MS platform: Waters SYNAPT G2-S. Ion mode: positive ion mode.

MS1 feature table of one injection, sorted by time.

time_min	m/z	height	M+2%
1.48	490.049	2.7e2	-
1.50	542.558	5.7e2	-
1.50	403.090	4.3e2	-
1.50	389.090	3.5e2	-
1.50	591.381	3.4e2	-
1.50	520.132	3.0e2	-
1.50	195.121	2.8e2	-
1.52	360.083	5.7e2	-
1.52	359.236	4.3e2	-
1.52	726.220	3.5e2	-
1.52	658.502	3.3e2	-
1.52	614.166	3.2e2	-
1.52	132.100	3.2e2	-
1.53	277.101	4.5e2	-
1.53	707.131	3.8e2	-
1.53	361.069	3.3e2	-
1.53	445.287	3.1e2	-
1.53	423.469	2.9e2	-
1.53	286.067	2.8e2	-
1.55	417.162	4.4e2	-
1.55	751.224	4.2e2	-
1.55	266.113	3.6e2	-
1.55	253.224	3.6e2	-
1.55	313.154	3.3e2	-
1.57	637.293	3.7e2	-
1.57	337.229	3.7e2	-
1.57	352.212	3.6e2	-
1.57	165.111	3.0e2	-
1.57	373.066	2.8e2	-
1.57	324.179	2.8e2	-
1.59	374.373	3.8e2	-
1.59	721.489	3.3e2	-
1.59	764.207	3.3e2	-
1.59	195.183	2.8e2	-
1.59	310.197	2.8e2	-
1.60	344.110	4.8e2	-
1.60	430.155	4.8e2	-
1.60	468.382	2.8e2	-
1.62	291.083	3.4e2	-
1.62	345.148	3.3e2	-
